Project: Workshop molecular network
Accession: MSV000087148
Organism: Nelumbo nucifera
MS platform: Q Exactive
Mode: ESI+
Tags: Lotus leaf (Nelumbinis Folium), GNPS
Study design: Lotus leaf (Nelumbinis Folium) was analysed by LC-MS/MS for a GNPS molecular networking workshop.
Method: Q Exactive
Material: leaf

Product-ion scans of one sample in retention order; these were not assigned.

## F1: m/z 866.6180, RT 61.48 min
> 212.1179   13
> 219.1739   100
> 220.1773   14
> 224.1179   3
> 428.2688   2
> 430.2846   10
> 431.2877   2
> 648.4515   4
> 649.4553   2

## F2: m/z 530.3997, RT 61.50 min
> 57.0706   5
> 71.0861   4
> 73.0289   3
> 85.0652   3
> 85.1016   2
> 105.0007   14
> 151.0751   2
> 153.0908   3
> 219.1739   100
> 220.1773   15
> 231.1376   5

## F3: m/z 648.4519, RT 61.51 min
> 212.1178   19
> 219.1738   100
> 220.1772   16
> 430.2841   6
> 431.2868   2

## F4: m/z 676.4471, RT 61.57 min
> 81.0703   3
> 93.0702   2
> 94.0654   4
> 95.0858   4
> 107.0857   2
> 109.1014   3
> 121.1012   4
> 195.0915   2
> 219.1739   100
> 220.1773   15
> 240.1125   40
> 241.1159   6

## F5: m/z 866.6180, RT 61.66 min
> 212.1177   11
> 219.1739   100
> 220.1772   14
> 428.2697   2
> 430.2845   9
> 431.2875   2
> 648.4496   3

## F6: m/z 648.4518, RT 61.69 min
> 212.1178   19
> 213.1214   3
> 219.1738   100
> 220.1772   16
> 430.2844   7
> 431.2865   2

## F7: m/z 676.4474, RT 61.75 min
> 60.0451   3
> 81.0704   5
> 93.0702   4
> 94.0654   3
> 95.0859   5
> 107.0857   3
> 109.1013   3
> 121.1012   3
> 195.0915   2
> 219.1740   100
> 220.1773   17
> 238.0964   2
> 240.1126   41
> 241.1160   6

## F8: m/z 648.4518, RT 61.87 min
> 212.1178   18
> 213.1213   3
> 219.1738   100
> 220.1772   17
> 430.2844   7
> 431.2879   2

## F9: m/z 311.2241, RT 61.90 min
> 72.0449   7
> 93.0576   25
> 219.1739   100
> 220.1773   14
> 254.1533   3

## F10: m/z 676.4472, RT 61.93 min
> 81.0705   2
> 94.0654   3
> 95.0858   2
> 121.1012   3
> 195.0913   2
> 219.1739   100
> 220.1772   15
> 240.1125   37
> 241.1158   5

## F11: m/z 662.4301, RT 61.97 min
> 81.0704   4
> 93.0701   3
> 95.0859   5
> 109.1014   4
> 121.1009   3
> 212.1180   16
> 219.1740   100
> 220.1775   14
> 233.1532   36
> 234.1568   6
> 250.1789   4
> 298.2164   3
> 439.1994   4
> 442.2516   6
> 443.2523   4
> 444.2637   33
> 445.2686   11
> 495.2664   12

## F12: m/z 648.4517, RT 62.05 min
> 212.1178   19
> 213.1210   3
> 219.1738   100
> 220.1772   17
> 430.2842   6
> 431.2876   2

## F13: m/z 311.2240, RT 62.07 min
> 72.0449   7
> 93.0576   25
> 219.1738   100
> 220.1772   14
> 254.1529   3
> 311.2198   3

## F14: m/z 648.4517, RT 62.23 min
> 212.1177   17
> 213.1211   2
> 219.1738   100
> 220.1772   15
> 430.2843   6
> 431.2869   2

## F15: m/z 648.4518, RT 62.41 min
> 212.1178   19
> 213.1212   2
> 219.1738   100
> 220.1772   16
> 430.2845   6
> 431.2872   2

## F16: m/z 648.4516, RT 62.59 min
> 212.1178   18
> 213.1211   2
> 219.1739   100
> 220.1773   16
> 430.2844   7
> 431.2875   2

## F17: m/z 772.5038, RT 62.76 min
> 57.0704   3
> 71.0858   3
> 81.0703   4
> 83.0857   2
> 89.0598   3
> 95.0860   4
> 109.1013   2
> 184.0730   24
> 219.1739   100
> 220.1772   17
> 336.1699   24
> 337.1725   5
> 554.3338   3

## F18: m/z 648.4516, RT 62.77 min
> 212.1177   19
> 213.1213   2
> 219.1738   100
> 220.1772   15
> 430.2844   7

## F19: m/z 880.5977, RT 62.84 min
> 212.1180   8
> 219.1740   59
> 220.1774   8
> 233.1531   18
> 234.1563   2
> 308.2002   100
> 309.2036   19
> 326.2107   18
> 327.2140   3

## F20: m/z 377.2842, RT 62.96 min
> 57.0706   4
> 69.0704   3
> 71.0861   3
> 81.0704   3
> 83.0859   3
> 91.0546   100
> 92.0579   43
> 93.0613   3
> 95.0858   4
> 97.1014   4
> 109.1014   2
> 111.1169   3
> 375.3444   37

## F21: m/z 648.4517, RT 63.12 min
> 212.1178   17
> 213.1212   3
> 219.1738   100
> 220.1772   16
> 430.2842   7
> 431.2873   2

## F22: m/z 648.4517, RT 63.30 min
> 212.1177   18
> 213.1211   2
> 219.1738   100
> 220.1771   15
> 430.2842   6
> 431.2875   2

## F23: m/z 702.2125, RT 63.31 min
> 73.0473   100
> 91.0577   66
> 149.0446   20
> 167.0550   25
> 223.0631   54
> 224.0634   8
> 225.0422   26
> 281.0504   12
> 285.0090   86
> 286.0095   16
> 299.0609   72
> 300.0615   16
> 341.0162   10
> 355.0690   88
> 356.0695   27
> 357.0674   8
> 359.0276   81
> 360.0284   24

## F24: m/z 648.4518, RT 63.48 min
> 212.1178   19
> 213.1214   2
> 219.1739   100
> 220.1773   16
> 430.2846   6
> 431.2873   2

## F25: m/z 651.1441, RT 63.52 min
> 73.0473   9
> 91.0577   5
> 149.0446   3
> 167.0551   3
> 212.1177   18
> 213.1212   10
> 219.1738   100
> 220.1772   64
> 221.1802   8
> 225.0417   2
> 227.0630   4
> 285.0083   2
> 359.0276   10
> 360.0280   3
> 430.2843   3
> 431.2874   7

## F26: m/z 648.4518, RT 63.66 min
> 212.1178   19
> 213.1211   3
> 219.1738   100
> 220.1772   15
> 430.2844   6
> 431.2874   2

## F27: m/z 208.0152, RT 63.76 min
> 57.0705   4
> 73.0652   4
> 81.0704   4
> 95.0858   5
> 115.9641   100
> 116.9619   95
> 117.9594   51
> 133.9745   15
> 134.9723   31
> 135.9696   8
> 149.0229   4
> 156.9904   4
> 157.9881   13
> 165.9910   6
> 167.9925   6
> 184.0011   8
> 185.9963   5
> 206.1185   5

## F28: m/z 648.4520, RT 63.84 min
> 212.1178   18
> 213.1214   2
> 219.1739   100
> 220.1773   16
> 430.2846   7
> 431.2874   2

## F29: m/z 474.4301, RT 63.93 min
> 81.0703   2
> 94.0654   2
> 95.0858   2
> 119.0604   3
> 195.0913   7
> 212.1177   31
> 213.1210   4
> 219.1738   100
> 220.1772   17

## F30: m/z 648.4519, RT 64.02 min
> 212.1178   18
> 213.1211   2
> 219.1739   100
> 220.1772   15
> 430.2848   7
> 431.2877   2

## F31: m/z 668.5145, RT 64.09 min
> 60.0451   5
> 81.0703   2
> 94.0655   2
> 95.0858   2
> 109.1013   2
> 119.0604   4
> 195.0915   9
> 212.1178   43
> 213.1211   5
> 219.1739   100
> 220.1774   15
> 256.2628   3
> 357.2893   4
> 450.3471   30
> 451.3506   10

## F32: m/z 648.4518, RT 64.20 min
> 212.1178   19
> 213.1211   3
> 219.1739   100
> 220.1772   15
> 430.2845   6
> 431.2875   2

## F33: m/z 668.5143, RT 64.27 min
> 60.0450   3
> 94.0654   2
> 119.0603   4
> 195.0914   10
> 212.1178   44
> 213.1210   5
> 219.1738   100
> 220.1772   16
> 256.2630   3
> 357.2888   3
> 450.3469   30
> 451.3500   9

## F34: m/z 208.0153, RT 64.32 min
> 72.0451   4
> 73.0653   5
> 95.0858   4
> 115.9642   100
> 116.0529   5
> 116.9619   92
> 117.9595   46
> 133.9744   14
> 134.9724   27
> 135.9695   6
> 150.0266   4
> 156.9907   4
> 157.9882   13
> 165.9908   6
> 167.9927   6
> 184.0013   9
> 185.9961   5
> 206.1163   4

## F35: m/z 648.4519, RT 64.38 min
> 212.1177   19
> 213.1212   2
> 219.1738   100
> 220.1772   16
> 430.2843   7
> 431.2869   2

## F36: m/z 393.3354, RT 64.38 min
> 57.0696   4
> 69.0693   4
> 71.0850   5
> 81.0691   4
> 83.0848   4
> 89.0588   10
> 95.0846   5
> 97.1002   4
> 109.1000   5
> 121.1012   3
> 123.1169   3
> 133.0858   5
> 149.0231   9
> 189.0908   3
> 195.1223   4
> 212.1181   3
> 354.3723   100
> 393.3357   47

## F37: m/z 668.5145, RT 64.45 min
> 60.0451   8
> 71.0861   3
> 81.0704   3
> 83.0860   2
> 94.0655   3
> 95.0858   5
> 109.1014   3
> 119.0605   4
> 195.0914   11
> 212.1178   45
> 213.1210   5
> 219.1739   100
> 220.1773   16
> 256.2628   3
> 282.2784   3
> 357.2892   5
> 450.3472   29
> 451.3505   9

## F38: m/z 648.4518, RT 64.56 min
> 212.1178   19
> 213.1213   2
> 219.1739   100
> 220.1772   15
> 430.2844   7

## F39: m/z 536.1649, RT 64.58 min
> 73.0473   17
> 89.0601   4
> 91.0577   16
> 149.0446   24
> 167.0551   38
> 168.0555   4
> 221.0840   4
> 223.0631   7
> 225.0424   5
> 239.0944   11
> 281.0504   13
> 299.0611   100
> 300.0617   26
> 301.0590   7
> 344.9755   19
> 345.9761   5
> 359.0275   10
> 415.0357   6

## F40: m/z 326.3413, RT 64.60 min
> 57.0706   13
> 62.0607   5
> 81.0704   2
> 88.0219   100
> 88.0761   4
> 89.0254   3
> 89.0601   3
> 90.0177   3
> 95.0859   3
> 98.9844   20
> 102.0917   2
> 119.9936   11
> 284.2942   42
> 285.2976   11
> 326.3409   51

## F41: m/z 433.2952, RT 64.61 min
> 94.0654   2
> 212.1178   58
> 213.1210   58
> 214.1245   8
> 219.1738   81
> 220.1772   100
> 221.1802   19
> 431.2872   6

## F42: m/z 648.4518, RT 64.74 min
> 212.1178   18
> 213.1212   2
> 219.1739   100
> 220.1772   16
> 430.2844   7
> 431.2883   2

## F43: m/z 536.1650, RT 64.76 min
> 73.0473   17
> 91.0577   15
> 149.0446   25
> 167.0551   36
> 168.0553   4
> 221.0840   4
> 223.0630   6
> 225.0422   5
> 239.0944   10
> 281.0502   11
> 299.0610   100
> 300.0616   26
> 301.0587   7
> 344.9754   17
> 345.9755   5
> 359.0277   9
> 360.0278   3
> 415.0351   7

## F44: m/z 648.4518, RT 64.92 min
> 212.1178   19
> 213.1212   2
> 219.1738   100
> 220.1772   15
> 430.2845   6
> 431.2875   2

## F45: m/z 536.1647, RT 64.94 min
> 73.0473   15
> 91.0577   17
> 149.0446   23
> 167.0551   40
> 168.0551   4
> 221.0836   3
> 223.0630   6
> 225.0422   4
> 239.0943   11
> 281.0503   13
> 299.0610   100
> 300.0616   26
> 301.0587   8
> 344.9757   18
> 345.9757   5
> 359.0276   9
> 360.0290   3
> 415.0354   6
